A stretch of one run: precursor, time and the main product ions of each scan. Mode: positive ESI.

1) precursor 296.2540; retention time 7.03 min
Mass  Int.
152.007  8
167.183  7
199.115  13
212.040  7
221.146  8
226.955  11
227.054  9
232.921  10
244.961  12
251.120  8
253.089  7
257.243  9
275.254  7
296.256  100

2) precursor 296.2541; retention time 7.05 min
Mass  Int.
107.049  9
148.036  9
160.991  9
171.008  10
183.120  10
214.916  12
250.954  9
251.954  8
256.259  8
256.979  9
257.027  11
264.166  8
281.184  9
296.254  100

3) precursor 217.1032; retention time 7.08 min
Mass  Int.
98.983  11
105.052  13
128.979  14
135.927  11
136.920  15
140.957  18
172.114  21
174.995  14
177.007  10
186.953  12
189.019  10
206.945  12
211.221  16
217.102  100

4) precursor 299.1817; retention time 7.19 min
Mass  Int.
101.021  7
111.951  8
121.062  8
147.078  6
209.890  6
223.110  6
247.059  7
257.250  17
260.928  7
274.955  7
275.017  7
277.969  8
283.914  6
299.182  100

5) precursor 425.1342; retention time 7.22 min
Mass  Int.
140.990  13
210.897  11
249.087  13
302.837  10
302.979  11
305.061  12
310.084  11
310.957  11
313.218  10
341.224  10
349.281  9
387.909  9
390.218  10
425.138  100

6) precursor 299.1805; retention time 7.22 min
Mass  Int.
166.962  14
187.002  13
196.886  12
196.925  22
200.906  14
243.087  11
257.242  19
258.246  12
258.283  12
262.909  12
267.085  17
281.194  14
295.211  15
299.183  100

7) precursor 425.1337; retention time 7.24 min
Mass  Int.
96.013  11
218.914  12
241.940  11
285.011  12
298.888  12
310.996  12
316.952  11
346.887  13
347.072  12
347.113  12
358.872  12
363.187  11
376.923  11
425.135  100

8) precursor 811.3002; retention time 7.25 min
Mass  Int.
112.080  8
409.172  10
425.134  100
426.138  44
427.133  12
458.251  8
466.441  8
494.785  8
534.734  9
679.868  11
723.430  8
734.574  9
739.274  8
774.865  8

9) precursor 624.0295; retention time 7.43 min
Mass  Int.
331.952  3
393.970  5
413.976  4
415.969  4
455.987  4
475.989  4
477.987  8
540.004  12
558.021  6
622.028  100
624.028  3

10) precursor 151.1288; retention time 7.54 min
Mass  Int.
120.081  15
132.002  3
133.085  3
134.096  27
135.104  100
136.105  9
151.130  11

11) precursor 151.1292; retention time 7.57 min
Mass  Int.
120.080  10
122.097  4
134.095  32
135.104  100
136.107  12
137.110  3
148.108  4
149.115  5
151.131  21

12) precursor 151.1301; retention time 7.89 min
Mass  Int.
107.071  6
111.968  3
118.063  4
120.079  5
121.081  3
133.085  3
134.096  36
135.104  100
136.107  18
151.129  39

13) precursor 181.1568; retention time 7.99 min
Mass  Int.
91.052  11
101.945  11
105.066  14
107.086  11
116.942  15
119.086  14
121.105  14
123.114  11
126.133  11
128.063  11
134.096  11
149.057  10
149.079  11
181.158  100

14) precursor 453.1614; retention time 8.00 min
Mass  Int.
135.001  65
210.961  76
236.927  76
277.167  82
287.949  90
317.863  84
359.932  100
361.974  73
365.014  62
367.013  71
373.950  79
387.855  61
405.092  68
437.205  84

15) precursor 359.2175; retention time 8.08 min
Mass  Int.
197.141  12
207.859  8
241.012  10
246.006  8
259.897  8
276.915  8
276.955  8
296.971  10
301.972  8
302.183  8
319.982  9
321.233  9
357.199  9
359.219  100

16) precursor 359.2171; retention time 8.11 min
Mass  Int.
145.104  10
213.902  9
266.283  10
281.942  10
284.887  11
290.901  12
299.208  9
303.160  8
307.891  9
315.031  10
348.160  8
355.093  8
357.196  8
359.217  100

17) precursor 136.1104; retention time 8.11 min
Mass  Int.
116.930  13
116.995  13
120.085  11
121.088  50
122.091  11
134.092  22
136.113  100

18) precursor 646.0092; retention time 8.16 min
Mass  Int.
113.000  9
261.131  11
340.886  12
397.918  10
412.957  8
498.098  8
531.780  8
549.488  8
578.865  9
580.672  11
626.767  8
644.009  100
644.145  9
646.015  15

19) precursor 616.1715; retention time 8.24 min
Mass  Int.
134.996  14
192.991  15
231.948  14
268.978  14
334.883  14
454.060  14
487.851  14
498.144  16
549.960  14
555.172  20
557.159  90
558.160  57
604.884  15
616.178  100

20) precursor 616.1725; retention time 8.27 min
Mass  Int.
182.945  7
229.005  7
245.233  7
368.952  6
408.971  7
498.151  11
532.335  6
533.162  6
555.173  10
557.161  41
557.814  6
558.162  25
614.184  9
616.172  100

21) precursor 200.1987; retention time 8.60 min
Mass  Int.
101.949  20
114.095  14
115.958  13
117.936  12
130.086  18
135.944  12
140.959  14
141.954  12
165.085  14
176.984  12
177.087  13
183.972  14
188.079  15
200.200  100

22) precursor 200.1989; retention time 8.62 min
Mass  Int.
106.989  10
109.074  12
114.014  10
128.947  11
130.120  14
140.959  12
157.011  11
158.965  14
160.986  15
163.957  11
177.956  14
185.107  11
186.084  14
200.202  100

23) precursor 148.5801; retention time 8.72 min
Mass  Int.
106.003  3
107.072  3
120.082  4
134.095  37
135.104  100

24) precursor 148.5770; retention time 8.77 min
Mass  Int.
120.081  11
124.013  6
134.095  39
135.104  100

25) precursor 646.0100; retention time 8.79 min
Mass  Int.
287.146  7
301.070  8
432.945  8
501.127  9
515.987  8
563.842  7
572.462  9
583.447  7
583.875  8
603.577  8
615.157  7
643.246  7
644.009  100
644.083  9

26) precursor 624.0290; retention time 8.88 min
Mass  Int.
351.959  5
393.970  8
395.965  4
413.980  5
415.973  3
455.982  5
475.990  4
477.986  10
540.006  11
558.016  4
622.028  100
624.032  3

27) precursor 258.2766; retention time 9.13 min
Mass  Int.
115.055  6
133.043  6
146.955  6
158.922  5
173.153  8
188.169  5
189.167  9
219.209  7
229.101  7
235.996  8
236.951  7
238.233  9
240.265  7
258.279  100

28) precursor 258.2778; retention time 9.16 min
Mass  Int.
97.099  8
109.097  9
128.986  9
148.994  8
158.980  9
173.149  9
176.899  9
179.100  8
187.149  8
210.947  8
217.110  8
230.241  14
243.124  10
258.278  100

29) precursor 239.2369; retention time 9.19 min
Mass  Int.
101.949  42
108.042  66
126.097  52
171.120  60
190.961  96
202.965  100
217.157  61

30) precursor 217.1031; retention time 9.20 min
Mass  Int.
97.989  9
113.959  8
139.024  8
147.001  13
152.980  10
153.012  10
161.983  7
181.098  8
182.111  14
193.003  13
215.217  10
217.106  100

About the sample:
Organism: Actinomyces bovis
Acquired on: maXis
Sample: material: biofilm extract
Data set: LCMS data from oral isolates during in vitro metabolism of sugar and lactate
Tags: oral bacteria
Accession: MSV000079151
